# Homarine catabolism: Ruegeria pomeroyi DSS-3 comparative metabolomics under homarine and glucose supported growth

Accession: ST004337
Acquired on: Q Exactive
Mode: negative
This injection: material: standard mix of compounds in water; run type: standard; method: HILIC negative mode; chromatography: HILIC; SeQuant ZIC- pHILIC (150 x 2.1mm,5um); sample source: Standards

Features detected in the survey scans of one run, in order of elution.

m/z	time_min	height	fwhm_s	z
162.0777	10.81	4.7e4	25	-
104.0242	10.81	4.6e4	7	-
226.8268	10.81	4.5e4	11	-
76.9868	10.81	4.5e4	7	-
174.0665	10.81	4.4e4	24	-
164.0821	10.81	4.2e4	29	-
184.0621	10.81	4.0e4	8	-
130.0498	10.84	3.7e5	5	-
231.0871	10.84	6.2e4	24	-
162.9592	10.84	4.4e4	25	-
61.0088	10.84	3.9e4	14	-
165.0185	10.86	2.6e5	47	-
180.9574	10.87	1.1e5	19	-
195.0269	10.87	6.3e4	25	-
194.9393	10.89	4.7e4	69	-
96.9836	10.90	7.3e4	95	-
138.0293	10.90	4.2e4	7	-
148.9609	10.90	3.9e4	14	-
76.9868	10.92	4.1e4	7	-
203.0933	10.92	4.0e4	20	-
120.0192	10.92	3.8e4	27	-
310.9023	10.92	3.7e4	26	-
132.0193	10.92	3.6e4	12	-
135.0666	10.94	5.7e4	46	-
84.9894	10.94	4.2e4	10	-
61.0015	10.95	9.6e4	10	-
99.0439	10.95	4.1e4	16	-
108.0191	10.97	1.5e5	10	-
160.0617	10.97	5.2e4	35	-
137.0459	10.97	5.0e4	11	-
171.1019	10.97	4.6e4	25	-
166.9565	10.98	3.7e4	28	-
134.9693	10.98	3.7e4	8	-
93.0333	11.00	4.1e5	14	-
155.0342	11.00	1.3e5	9	-
61.0165	11.00	7.2e4	8	-
126.0298	11.00	4.1e4	20	-
122.0348	11.02	1.8e5	14	-
138.0299	11.02	6.6e4	5	-
150.0299	11.02	4.3e4	23	-
176.0821	11.02	4.3e4	12	-
185.0823	11.02	4.2e4	7	-
83.0490	11.02	3.9e4	8	-
141.0547	11.03	1.3e5	29	-
184.0620	11.03	4.8e4	10	-
226.8232	11.03	4.1e4	16	-
304.0160	11.03	3.8e4	6	-
100.0028	11.03	3.8e4	11	-
137.0234	11.05	2.0e5	25	-
168.0145	11.05	3.8e4	21	-
102.9875	11.05	3.6e4	22	-
97.0647	11.06	1.7e5	9	-
143.0342	11.06	4.0e4	25	-
185.0449	11.08	1.6e5	26	-
217.0717	11.08	3.8e4	10	-
95.9789	11.11	3.5e5	443	-
115.0389	11.11	1.5e5	20	-
377.1454	11.11	7.4e4	11	-
61.0167	11.12	8.2e4	7	-
157.0113	11.12	5.4e4	16	-
61.0260	11.12	4.7e4	12	-
113.0596	11.12	4.1e4	25	-
170.9962	11.12	3.7e4	7	-
167.0429	11.14	8.2e4	23	-
191.0932	11.14	5.0e4	81	-
61.0137	11.14	4.8e4	19	-
92.0493	11.15	7.0e4	47	-
122.0347	11.19	1.6e5	4	-
216.0885	11.19	8.1e4	7	-
225.0890	11.19	7.5e4	26	-
162.0777	11.19	6.6e4	26	-
156.0558	11.19	6.2e4	25	-
228.0884	11.19	5.6e4	14	-
131.0353	11.20	3.0e5	32	-
130.0400	11.20	2.9e5	5	-
118.0399	11.20	2.6e5	6	-
162.0664	11.20	1.6e5	20	-
90.0085	11.20	1.4e5	5	-
144.0557	11.20	1.3e5	16	-
89.0133	11.20	8.6e4	7	-
185.0823	11.20	5.8e4	14	-
158.0714	11.20	5.7e4	19	-
391.1248	11.20	5.5e4	20	-
119.0603	11.20	5.4e4	18	-
283.6374	11.20	4.6e4	136	-
383.0561	11.22	7.5e4	12	-
176.0253	11.23	2.0e5	25	-
305.0114	11.23	8.6e4	15	-
171.1018	11.23	4.2e4	17	-
343.0635	11.25	1.5e5	19	-
114.0185	11.25	1.3e5	29	-
192.9878	11.25	5.6e4	10	-
242.0796	11.25	5.4e4	9	-
82.0479	11.25	4.5e4	13	-
473.2822	11.25	4.0e4	19	-
245.0864	11.26	3.4e5	16	-
319.0270	11.26	1.1e5	16	-
221.9991	11.26	1.1e5	16	-
263.0972	11.26	9.7e4	14	-
103.9977	11.26	5.5e4	71	-
221.1543	11.26	5.0e4	31	-
61.0086	11.26	4.8e4	21	-
174.0776	11.26	4.4e4	32	-
151.0505	11.26	4.3e4	6	-
383.0435	11.26	4.0e4	9	-
238.1278	11.26	3.5e4	5	-
256.0954	11.28	3.0e5	12	1
197.0214	11.28	2.0e5	11	-
113.0345	11.28	1.7e5	19	-
127.0502	11.28	1.5e5	22	-
302.1010	11.28	1.4e5	5	-
226.0482	11.28	7.5e4	8	-
61.0258	11.28	6.6e4	27	-
61.0269	11.28	5.1e4	7	-
387.1650	11.28	4.7e4	8	-
72.9919	11.28	4.3e4	48	-
213.0877	11.28	4.1e4	13	-
130.0611	11.29	4.1e5	11	-
78.9578	11.29	1.7e5	28	-
214.0806	11.29	1.3e5	61	-
152.0428	11.29	4.3e4	13	-
177.0333	11.29	4.2e4	23	-
188.0570	11.29	4.0e4	10	-
95.0238	11.31	1.9e5	16	-
170.0413	11.31	6.4e4	9	-
67.0289	11.31	6.2e4	12	-
112.0504	11.31	5.5e4	17	-
153.0270	11.31	3.8e4	13	-
193.0724	11.31	3.6e4	16	-
355.0551	11.32	1.3e5	24	-
237.0017	11.32	4.2e4	11	-
112.0393	11.32	3.8e4	21	-
198.0779	11.35	1.2e5	16	-
121.0396	11.35	1.1e5	16	-
116.0242	11.35	8.6e4	16	-
61.0168	11.35	8.4e4	12	-
143.0452	11.35	7.8e4	13	-
135.0553	11.35	7.6e4	42	-
164.0821	11.35	7.3e4	5	-
164.0457	11.35	7.0e4	11	-
213.0893	11.35	6.4e4	5	-
150.0299	11.35	5.8e4	16	-
84.0191	11.35	5.6e4	14	-
151.0616	11.35	5.2e4	9	-
203.0932	11.35	5.0e4	32	-
230.1045	11.35	4.6e4	7	-
137.0458	11.35	4.2e4	8	-
110.0236	11.35	4.0e4	37	-
100.0028	11.35	4.0e4	28	-
165.0773	11.37	7.5e4	10	-
71.0126	11.37	5.2e4	19	-
196.0622	11.37	4.7e4	12	-
227.2013	11.37	4.2e4	45	-
176.0821	11.37	3.7e4	11	-
110.0348	11.38	1.7e5	20	-
375.0414	11.38	9.4e4	28	-
205.0725	11.38	5.0e4	9	-
204.0886	11.38	5.0e4	46	-
200.0565	11.38	4.7e4	54	-
65.0132	11.40	4.3e5	5	-
122.0348	11.40	2.4e5	12	-
123.0552	11.40	2.4e5	23	-
133.0509	11.40	2.3e5	44	-
66.0085	11.40	2.2e5	14	-
186.0778	11.40	2.1e5	17	-
124.0505	11.40	1.6e5	16	-
177.0774	11.40	1.3e5	18	-
93.0082	11.40	1.3e5	8	-
146.0714	11.40	1.3e5	14	-
189.0774	11.40	1.2e5	15	-
160.0507	11.40	1.1e5	7	-
89.0133	11.40	8.6e4	6	-
202.0728	11.40	8.5e4	13	-
133.0396	11.40	7.8e4	47	-
123.0189	11.40	6.4e4	23	-
174.0666	11.40	5.4e4	20	-
72.9918	11.40	5.1e4	12	-
151.0504	11.40	3.8e4	7	-
92.0323	11.40	3.7e4	13	-
152.5336	11.48	3.7e4	13	-
66.0085	11.51	1.9e5	8	-
238.9483	11.51	4.6e4	25	-
166.9565	11.51	4.3e4	13	-
128.0091	11.51	4.0e4	77	-
134.0713	11.54	9.1e4	8	-
139.0503	11.54	6.1e4	5	-
78.9656	11.54	5.7e4	15	-
61.0265	11.54	4.7e4	20	-
162.9592	11.54	4.3e4	23	-
112.0392	11.54	3.9e4	9	-
328.0585	11.57	7.3e4	14	-
128.0342	11.60	1.7e5	23	-
186.0252	11.60	6.9e4	14	-
68.9945	11.60	3.8e4	15	-
226.8229	11.62	4.7e4	48	-
246.9298	11.63	5.1e4	19	-
146.0238	11.63	4.2e4	10	-
214.0808	11.65	1.3e5	39	-
184.0068	11.67	1.0e5	29	-
226.0180	11.67	5.7e4	20	-
171.1017	11.67	3.7e4	11	-
86.0235	11.68	2.2e5	179	-
102.0548	11.68	2.2e5	23	-
122.0348	11.68	2.0e5	9	-
65.9973	11.68	1.7e5	5	-
138.0663	11.68	1.7e5	8	-
111.0552	11.68	1.5e5	5	-
108.0191	11.68	1.2e5	9	-
108.0555	11.68	9.4e4	5	-
61.0167	11.68	6.6e4	9	-
94.0035	11.68	5.1e4	5	-
164.0821	11.68	4.6e4	6	-
208.0198	11.68	4.0e4	12	-
473.2822	11.68	3.8e4	9	-
84.9895	11.68	3.8e4	45	-
129.0294	11.68	3.6e4	17	-
92.0242	11.70	3.1e5	6	-
136.0505	11.70	2.7e5	11	-
66.0085	11.70	1.6e5	10	-
98.0235	11.70	1.4e5	51	-
97.0395	11.70	1.2e5	13	-
67.0289	11.70	8.6e4	42	-
69.0081	11.70	6.7e4	13	-
140.0455	11.70	6.6e4	10	-
221.1542	11.70	4.7e4	19	-
98.0348	11.70	4.2e4	11	-
150.0299	11.70	3.9e4	12	-
205.0725	11.70	3.9e4	9	-
340.0496	11.70	3.5e4	9	-
168.0269	11.72	1.2e5	19	-
144.0143	11.73	5.7e4	18	-
183.0669	11.73	4.7e4	34	-
239.1048	11.73	3.6e4	10	-
203.0556	11.75	4.0e5	20	-
72.9918	11.75	3.7e4	7	-
488.1615	11.76	6.9e4	10	-
278.0004	11.76	5.1e4	19	-
122.9664	11.76	4.8e4	30	-
166.0613	11.78	8.4e4	20	-
228.0887	11.78	5.8e4	17	-
210.0781	11.78	5.3e4	18	-
135.0666	11.78	5.2e4	26	-
201.0773	11.78	4.7e4	29	-
204.0885	11.78	4.4e4	15	-
104.0242	11.78	4.1e4	9	-
89.0133	11.78	4.0e4	28	-
185.0449	11.80	1.2e5	21	-
61.0027	11.80	6.4e4	11	-
100.0028	11.80	4.1e4	16	-
385.0730	11.80	4.0e4	6	-
65.0132	11.83	3.4e5	7	-
107.0432	11.83	1.5e5	17	-
184.0622	11.83	8.1e4	26	-
93.0082	11.83	7.8e4	36	-
191.0567	11.83	5.7e4	50	-
84.0191	11.83	5.4e4	22	-
160.0620	11.83	5.1e4	12	-
213.0736	11.84	1.3e5	5	-
363.0783	11.86	1.2e5	14	-
377.0855	11.86	7.3e4	7	-
446.1513	11.86	7.2e4	12	-
404.1044	11.88	3.4e5	12	1
363.0910	11.88	1.8e5	13	1
141.0547	11.88	7.9e4	17	-
683.2249	11.88	5.7e4	7	-
144.9745	11.89	4.9e4	36	-
474.1468	11.89	3.5e4	7	-
387.1143	11.91	1.2e5	12	-
161.0823	11.91	6.5e4	12	-
385.0603	11.91	5.7e4	12	-
168.0418	11.91	3.7e4	13	-
78.9578	11.92	1.8e5	17	-
61.0266	11.92	4.3e4	9	-
128.0091	11.92	3.7e4	6	-
98.0235	11.94	1.7e5	81	-
74.0235	11.94	1.2e5	34	-
102.9875	11.94	5.1e4	40	-
228.0639	11.95	4.2e4	17	-
61.0083	11.95	4.0e4	11	-
96.9684	11.97	3.3e5	22	-
244.0590	11.97	3.0e5	16	-
155.9460	11.97	6.3e4	33	-
508.1449	11.97	4.7e4	10	-
122.9841	11.97	4.6e4	16	-
182.0581	11.99	2.3e5	17	-
96.9762	11.99	2.3e5	153	-
100.0392	11.99	7.9e4	35	-
79.9561	11.99	5.5e4	10	-
116.0342	11.99	5.2e4	35	-
164.0820	11.99	4.9e4	8	-
71.0126	11.99	4.6e4	37	-
103.9977	11.99	4.3e4	14	-
178.0614	11.99	3.5e4	19	-
168.0242	12.00	2.0e5	12	-
110.9841	12.00	7.1e4	47	-
173.9567	12.02	1.6e5	47	-
333.0658	12.02	8.8e4	8	-
149.0017	12.02	5.4e4	11	-
112.0140	12.02	4.5e4	33	-
124.0062	12.03	3.7e5	11	-
246.0015	12.03	5.9e4	10	-
188.9817	12.03	4.9e4	8	-
103.0025	12.03	4.7e4	18	-
110.0236	12.03	3.6e4	14	-
188.0104	12.05	9.8e4	12	-
206.0087	12.05	7.5e4	12	-
88.0392	12.06	1.4e5	18	-
154.0113	12.06	6.0e4	20	-
108.0385	12.06	4.2e4	8	-
94.9902	12.08	4.8e4	7	-
61.0141	12.08	4.5e4	5	-
128.0091	12.08	4.1e4	6	-
212.0023	12.08	3.9e4	8	-
68.0130	12.11	3.2e5	7	-
134.0349	12.11	2.4e5	18	-
114.0185	12.11	1.2e5	4	-
268.0515	12.11	8.4e4	24	-
76.9868	12.11	7.2e4	9	-
152.0456	12.11	6.4e4	33	-
135.0302	12.11	5.8e4	44	-
133.0590	12.11	5.8e4	13	-
119.0603	12.11	5.0e4	8	-
94.0034	12.11	4.1e4	4	-
68.9945	12.11	4.0e4	8	-
174.0665	12.11	3.7e4	11	-
61.0167	12.13	1.2e5	15	-
147.0289	12.13	1.1e5	30	-
105.9347	12.14	7.1e4	48	-
87.0188	12.14	5.3e4	132	-
241.0119	12.14	5.1e4	6	-
269.0438	12.16	8.5e4	22	-
196.0698	12.17	1.0e5	14	-
289.0298	12.17	8.8e4	15	-
254.0608	12.17	6.4e4	12	-
82.9597	12.17	4.4e4	9	-
138.0186	12.19	7.7e4	34	-
307.0277	12.21	4.9e4	6	-
129.0295	12.22	4.5e4	16	-
61.9981	12.24	1.3e5	32	-
78.9657	12.24	5.9e4	27	-
61.0007	12.25	3.7e5	23	-
145.0131	12.25	3.1e5	4	-
226.8207	12.25	6.8e4	17	-
209.0233	12.25	5.2e4	11	-
157.0115	12.25	4.9e4	7	-
72.9919	12.25	4.8e4	7	-
61.0168	12.27	2.0e5	5	-
260.9984	12.27	9.0e4	11	-
117.3467	12.27	4.0e4	6	-
241.0121	12.28	7.6e4	6	-
61.0049	12.28	6.7e4	25	-
139.0002	12.31	2.0e5	16	-
214.0808	12.31	1.4e5	11	-
171.1382	12.31	6.8e4	14	-
290.9846	12.31	5.5e4	8	-
171.0668	12.33	2.9e5	23	-
146.0714	12.33	1.6e5	9	-
196.9913	12.33	1.3e5	8	-
187.0617	12.33	1.3e5	20	-
134.9595	12.33	9.6e4	46	-
190.0728	12.33	8.5e4	18	-
203.0932	12.33	6.0e4	8	-
96.9836	12.35	6.7e4	25	-
61.0267	12.35	6.7e4	16	-
271.1048	12.36	3.6e5	13	-
100.9844	12.36	1.6e5	146	-
161.0459	12.36	9.4e4	15	-
788.9319	12.36	7.6e4	18	-
227.2015	12.36	6.1e4	14	-
123.9125	12.36	5.3e4	11	-
156.9984	12.38	2.2e5	15	-
138.0187	12.38	9.4e4	16	-
788.8969	12.38	6.0e4	9	-
61.1154	12.40	2.6e5	19	-
61.0167	12.40	1.4e5	9	-
194.9052	12.40	8.2e4	6	-
116.6909	12.40	6.5e4	9	-
61.0009	12.41	3.1e5	7	-
90.0085	12.41	1.3e5	4	-
121.0395	12.41	9.9e4	14	-
108.0555	12.41	8.2e4	19	-
135.0553	12.41	7.6e4	17	-
116.0242	12.41	7.3e4	21	-
146.0167	12.43	1.8e5	17	-
88.0028	12.44	1.6e5	178	-
77.9683	12.46	4.3e4	22	-
65.0132	12.48	3.2e5	9	-
108.0191	12.48	1.1e5	26	-
93.0082	12.48	9.7e4	22	-
111.0188	12.48	8.7e4	8	-
164.0820	12.48	7.0e4	14	-
67.0289	12.48	7.0e4	6	-
178.0614	12.48	6.4e4	4	-
128.0342	12.48	5.8e4	11	-
136.0506	12.49	3.5e5	11	-
120.0556	12.49	3.2e5	24	-
68.0130	12.49	2.8e5	9	-
163.0616	12.49	2.7e5	12	-
148.0506	12.49	2.7e5	23	-
134.0349	12.49	2.6e5	15	-
